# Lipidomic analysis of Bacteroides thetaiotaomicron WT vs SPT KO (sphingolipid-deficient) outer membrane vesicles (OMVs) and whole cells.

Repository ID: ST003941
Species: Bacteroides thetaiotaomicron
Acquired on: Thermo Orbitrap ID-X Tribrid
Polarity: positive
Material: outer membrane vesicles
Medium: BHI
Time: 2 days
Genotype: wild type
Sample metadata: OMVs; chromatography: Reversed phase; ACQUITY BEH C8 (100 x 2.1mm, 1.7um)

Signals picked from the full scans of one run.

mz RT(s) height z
365.164 224 1.0e5 -
680.349 224 9.8e4 -
235.169 224 8.3e4 -
572.400 224 2.8e5 -
370.332 224 2.5e5 -
263.128 224 2.1e5 -
468.867 224 1.8e5 -
443.264 224 1.7e5 -
544.364 224 1.6e5 -
476.306 224 1.5e5 -
286.274 224 1.4e5 -
515.319 224 1.3e5 -
269.211 224 1.3e5 -
257.099 224 1.1e5 -
386.864 224 1.0e5 -
279.123 225 3.8e5 -
488.301 225 3.3e5 -
277.107 225 3.3e5 -
310.936 225 2.8e5 -
429.281 225 2.6e5 -
514.316 225 1.7e5 -
502.280 225 1.4e5 -
228.269 225 1.3e5 -
318.876 225 1.2e5 -
263.201 225 9.9e4 -
297.133 225 9.9e4 -
241.180 225 9.8e4 -
466.176 225 3.6e5 -
273.206 225 1.6e5 -
706.328 225 1.4e5 -
496.898 225 1.1e5 -
259.190 225 7.7e4 -
316.953 225 6.8e4 -
578.843 225 6.7e4 -
406.353 226 2.0e5 -
478.301 226 1.3e5 1
911.432 226 1.2e5 -
349.093 226 1.0e5 -
412.327 226 6.5e4 -
256.300 226 1.3e5 -
585.252 226 1.3e5 1
363.109 226 5.8e4 -
494.405 226 4.0e5 1
450.379 226 3.6e5 1
243.159 226 2.0e5 -
265.141 226 1.3e5 1
362.233 226 1.2e5 -
309.170 226 9.8e4 -
838.407 226 8.4e4 -
371.075 226 7.9e4 -
287.123 226 7.7e4 -
335.221 226 7.0e4 -
475.034 226 5.1e4 -
353.230 227 3.9e5 1
538.431 227 3.4e5 1
295.227 227 3.2e5 1
381.225 227 2.7e5 1
225.148 227 2.2e5 1
313.237 227 1.3e5 1
253.180 227 1.1e5 -
564.374 227 7.6e4 -
368.301 227 7.4e4 -
608.400 227 6.3e4 -
520.348 227 6.0e4 -
376.269 227 5.7e4 -
432.368 227 3.1e5 1
582.458 227 2.8e5 1
256.263 227 2.3e5 1
1068.486 227 2.0e5 1
626.484 227 1.6e5 1
268.225 227 1.4e5 -
246.243 227 1.1e5 -
652.427 227 7.5e4 1
766.386 227 7.3e4 -
254.211 228 2.6e5 -
543.260 228 2.1e5 2
296.220 228 1.2e5 -
670.510 228 1.1e5 -
483.220 228 1.0e5 -
534.747 228 6.8e4 2
714.536 228 6.3e4 -
272.222 228 5.9e4 -
377.173 228 5.3e4 -
276.196 228 2.4e5 1
792.365 228 6.6e4 -
328.228 228 5.6e4 -
516.208 228 4.1e5 1
316.285 228 2.9e5 1
846.442 228 2.7e5 -
996.464 228 1.4e5 -
387.047 228 1.1e5 -
285.290 228 9.3e4 -
385.050 228 8.9e4 -
447.062 228 6.3e4 -
446.911 228 6.2e4 -
435.236 228 5.9e4 -
306.246 228 5.7e4 -
466.374 229 3.7e5 1
256.227 229 2.9e5 -
596.437 229 2.9e5 1
388.342 229 2.0e5 1
362.327 229 1.8e5 -
422.348 229 1.7e5 1
656.400 229 1.7e5 -
640.463 229 1.6e5 1
562.359 229 1.4e5 1
612.374 229 1.3e5 -
518.333 229 1.2e5 -
346.908 229 1.2e5 -
684.489 229 9.7e4 -
357.225 229 8.0e4 -
290.268 229 7.6e4 -
237.185 229 7.6e4 -
497.272 229 5.8e4 -
432.896 229 5.6e4 -
554.426 229 4.0e5 1
510.400 229 3.7e5 1
788.479 229 2.2e5 1
630.442 229 1.9e5 1
606.385 229 1.5e5 -
628.184 229 1.5e5 -
650.411 229 1.2e5 1
745.456 229 1.0e5 -
352.925 229 1.0e5 -
694.437 229 9.0e4 -
924.443 229 8.7e4 -
278.209 229 8.2e4 -
738.464 229 8.0e4 -
854.407 229 7.5e4 -
488.899 229 7.2e4 -
359.243 229 7.1e4 -
257.211 229 6.2e4 -
633.139 229 5.9e4 -
610.416 229 5.3e4 -
600.426 229 5.2e4 -
598.453 230 2.4e5 1
832.506 230 2.0e5 -
506.296 230 1.8e5 1
642.479 230 1.6e5 -
876.532 230 1.5e5 -
577.765 230 1.0e5 2
557.850 230 1.0e5 -
1154.523 230 7.4e4 1
482.332 230 5.4e4 -
511.251 230 3.2e5 1
554.274 230 2.3e5 -
542.390 230 1.1e5 1
367.246 230 1.1e5 -
608.291 230 9.6e4 1
686.505 230 7.8e4 -
354.298 230 1.6e5 -
322.235 230 1.4e5 1
415.139 230 1.2e5 -
613.247 230 9.6e4 -
878.401 230 5.7e4 -
344.316 231 3.9e5 1
301.285 231 2.4e5 -
366.298 231 2.1e5 -
240.232 231 1.3e5 -
387.108 231 1.0e5 -
401.123 231 9.6e4 -
550.268 231 7.6e4 -
235.096 231 6.5e4 -
290.209 231 5.1e4 -
877.341 231 5.1e4 -
270.315 231 1.0e5 -
343.209 231 8.2e4 -
568.406 231 6.7e4 -
568.348 231 3.1e5 1
349.060 231 2.0e5 -
524.322 231 1.6e5 1
658.468 231 1.3e5 -
302.938 231 1.2e5 -
338.267 231 1.0e5 -
480.296 231 8.5e4 -
251.201 231 6.0e4 -
429.248 231 5.8e4 -
404.264 232 2.0e5 1
341.232 232 1.5e5 -
270.279 232 1.4e5 -
277.216 232 1.2e5 -
415.228 232 1.1e5 -
415.195 232 1.1e5 -
455.166 232 9.7e4 -
620.783 232 9.6e4 -
524.379 232 8.3e4 -
229.180 232 7.8e4 -
447.170 232 6.2e4 -
631.774 232 5.2e4 -
518.854 232 5.2e4 -
380.301 232 5.1e4 -
557.348 232 4.0e5 2
920.558 232 3.7e5 1
331.130 232 3.6e5 -
256.263 232 3.3e5 1
242.248 232 3.3e5 1
646.444 232 3.0e5 -
447.283 232 3.0e5 2
579.362 232 2.8e5 2
964.584 232 2.2e5 1
